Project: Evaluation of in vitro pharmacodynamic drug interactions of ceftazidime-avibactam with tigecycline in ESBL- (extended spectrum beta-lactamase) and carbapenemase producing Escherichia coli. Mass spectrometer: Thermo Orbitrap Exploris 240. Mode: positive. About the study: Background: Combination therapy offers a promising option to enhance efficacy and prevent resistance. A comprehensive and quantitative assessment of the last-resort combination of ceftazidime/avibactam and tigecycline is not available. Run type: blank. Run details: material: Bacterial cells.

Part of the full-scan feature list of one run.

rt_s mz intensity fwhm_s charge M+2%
762 208.1079 4.4e4 27 - -
762 97.0395 4.2e4 19 - -
762 565.5661 4.1e4 107 - -
762 218.1497 3.7e4 5 - -
762 103.0582 3.4e4 20 - -
762 188.0705 3.4e4 91 - -
763 142.9479 7.6e4 15 - -
763 306.0918 5.0e4 9 - -
763 145.1051 4.3e4 73 - -
763 382.8655 3.6e4 7 - -
763 354.8666 3.6e4 13 - -
764 148.0603 2.7e5 25 - -
764 500.7616 5.2e4 7 - -
764 96.0443 4.9e4 166 - -
764 134.0710 4.6e4 78 - -
764 144.9820 4.6e4 17 - -
764 477.2479 4.2e4 6 - -
764 708.5104 4.1e4 26 - -
765 132.0654 1.5e6 8 - -
765 218.0658 3.2e5 16 1 -
765 260.0763 2.3e5 12 - -
765 98.0712 7.1e4 38 - -
765 460.8384 3.5e4 7 - -
766 192.0865 3.2e5 22 1 -
766 76.0392 2.2e5 10 - -
766 328.0637 1.1e5 19 - -
766 430.8615 8.7e4 10 - -
766 204.0865 7.2e4 17 - -
766 278.8805 6.6e4 20 - -
766 444.8643 6.6e4 10 - -
766 445.8260 4.5e4 10 - -
766 452.8434 4.4e4 10 - -
766 283.1750 3.5e4 15 - -
766 370.2334 3.5e4 56 - -
767 84.0806 3.2e5 62 - -
767 198.1316 4.5e4 96 - -
767 598.2958 3.7e4 19 - -
767 628.1939 3.2e4 12 - -
768 278.0868 1.1e5 13 - -
768 306.0724 8.3e4 4 - -
768 275.9342 5.7e4 30 - -
768 247.1111 5.5e4 47 - -
768 288.0711 3.8e4 10 - -
769 131.0895 7.4e4 17 - -
769 186.0160 7.2e4 20 - -
769 151.0864 5.2e4 66 - -
769 232.0814 4.2e4 9 - -
769 344.0376 3.9e4 15 - -
769 123.0873 3.6e4 49 - -
769 307.1649 3.2e4 39 - -
770 106.0497 5.5e5 28 - -
770 262.9067 1.1e5 20 - -
770 332.8846 7.0e4 17 - -
770 292.0661 5.7e4 13 - -
770 61.0105 3.3e4 8 - -
771 476.5791 1.2e5 12 3 -
771 226.1299 5.6e4 101 - -
771 114.1276 4.4e4 81 - -
771 141.0657 3.7e4 41 - -
771 597.9619 3.6e4 10 - -
771 207.9980 3.3e4 10 - -
772 228.4167 7.8e4 73 - -
772 244.1735 5.5e4 65 - -
772 152.1180 4.2e4 227 - -
772 495.9148 3.8e4 13 - -
773 121.0646 8.8e4 35 - -
773 122.0708 3.8e4 12 - -
773 133.0981 3.5e4 46 - -
773 139.1228 3.2e4 5 - -
774 188.0916 1.5e5 18 - -
774 500.7614 5.2e4 9 - -
774 152.0704 4.5e4 164 - -
774 242.0658 4.1e4 20 - -
774 117.0764 3.9e4 10 - -
774 176.1109 3.7e4 13 - -
774 175.0864 3.7e4 116 - -
774 186.1123 3.4e4 7 - -
775 284.1715 6.6e5 23 - -
775 306.1532 8.3e4 21 - -
775 116.0874 6.3e4 56 - -
775 454.2275 6.3e4 16 - -
775 178.0610 3.9e4 32 - -
775 285.1442 3.9e4 30 - -
775 218.9840 3.6e4 23 - -
775 477.7716 1.7e5 40 2 -
775 366.0195 6.5e4 22 - -
775 224.1280 5.3e4 55 - -
775 438.3786 4.1e4 81 - -
775 106.0683 3.5e4 96 - -
776 130.0497 5.0e5 275 - -
777 132.0653 1.5e6 10 - -
777 104.0705 1.3e6 93 - -
777 183.0844 5.7e4 20 - -
777 140.0704 4.6e4 45 - -
777 470.0044 3.8e4 24 - -
777 208.1079 3.3e4 20 - -
778 285.1748 9.9e4 21 - -
778 88.1119 9.9e4 70 - -
778 715.3669 6.2e4 27 - -
778 168.0766 4.9e4 118 - -
779 584.2995 6.8e4 16 - -
779 109.0759 4.6e4 12 - -
779 236.1392 3.7e4 62 - -
779 131.0490 3.6e4 8 - -
780 168.0688 1.2e5 25 - -
780 85.0759 4.8e4 17 - -
780 131.0531 4.5e4 25 - -
780 259.1073 4.4e4 14 - -
780 194.1286 3.6e4 50 - -
781 117.0764 4.7e4 9 - -
781 160.0603 3.5e4 28 - -
781 219.0763 3.4e4 20 - -
781 247.1650 3.4e4 15 - -
782 245.1130 6.5e4 33 - -
782 338.2070 4.4e4 89 - -
782 286.1759 3.5e4 22 - -
783 76.0392 2.6e5 53 - -
783 121.0646 8.4e4 8 - -
783 110.0711 6.0e4 42 - -
783 92.1101 5.7e4 36 - -
783 203.1025 3.4e4 67 - -
784 175.1188 3.9e5 28 1 -
784 269.1493 3.7e4 27 - -
785 117.0675 9.2e4 25 - -
785 259.2014 5.8e4 39 - -
785 196.1079 4.9e4 91 - -
785 103.0541 4.6e4 37 - -
785 237.0868 4.5e4 37 - -
785 797.7379 4.1e4 33 - -
785 202.1073 3.6e4 41 - -
785 89.0708 3.4e4 17 - -
785 225.1596 3.3e4 12 - -
785 490.8168 3.2e4 17 - -
786 315.0033 6.1e4 11 - -
786 495.5820 3.6e4 4 - -
786 344.0376 3.3e4 6 - -
787 116.0679 1.7e5 19 - -
787 255.1337 9.4e4 19 - -
787 132.0983 6.1e4 21 - -
787 584.8009 5.7e4 24 - -
787 116.0738 1.2e5 8 - -
787 454.2275 4.5e4 11 - -
788 173.2011 5.8e4 49 - -
788 214.1266 4.8e4 58 - -
788 154.0973 4.3e4 20 - -
789 599.3073 5.3e4 14 - -
789 186.1235 4.1e4 95 - -
789 184.9853 3.7e4 6 - -
789 147.0763 3.4e4 39 - -
790 599.0564 1.0e5 14 - -
790 584.5505 8.4e4 6 - -
790 166.0896 6.7e4 7 - -
790 116.0749 4.2e4 10 - -
790 162.0760 3.8e4 14 - -
791 74.0599 7.4e5 40 - -
791 247.1113 6.3e4 35 - -
791 122.0709 3.3e4 7 - -
791 195.0875 3.3e4 25 - -
792 116.0718 5.3e5 6 - -
792 135.0274 3.7e4 13 - -
792 314.2072 3.6e4 35 - -
793 310.1758 6.0e4 16 - -
793 188.2120 5.5e4 26 - -
794 274.1872 4.8e4 31 - -
794 180.0766 4.4e4 23 - -
794 61.0105 3.5e4 35 - -
794 778.7300 3.3e4 15 - -
795 122.0830 2.8e5 6 - -
795 482.4047 3.8e4 69 - -
795 159.1239 3.3e4 44 - -
795 371.3156 3.3e4 22 - -
796 714.3646 1.4e5 57 - -
796 220.1331 4.9e4 77 - -
796 252.1705 3.3e4 13 - -
796 222.1235 3.3e4 7 - -
797 227.1582 3.8e4 38 - -
798 798.0717 5.0e4 15 - -
798 643.6604 3.8e4 4 - -
798 212.1109 3.5e4 56 - -
799 198.1317 4.0e4 30 - -
800 87.0996 2.5e5 241 - -
800 122.0780 8.4e4 10 - -
800 598.8059 1.2e5 30 - -
800 190.1436 3.4e4 8 - -
800 312.1777 3.3e4 19 - -
800 125.1071 3.3e4 14 - -
801 132.0653 1.3e6 4 - -
801 147.1127 1.0e6 362 - -
801 714.8658 1.1e5 36 - -
801 122.0708 4.2e4 8 - -
801 102.0912 3.5e4 17 - -
802 74.0599 7.3e5 22 1 -
802 148.0774 1.1e5 56 - -
802 584.3002 4.8e4 31 - -
802 97.0395 4.0e4 80 - -
802 218.1498 4.0e4 14 - -
803 98.0963 5.2e4 10 - -
803 134.0350 3.8e4 26 - -
803 312.1916 3.4e4 6 - -
804 100.0756 6.6e5 12 - -
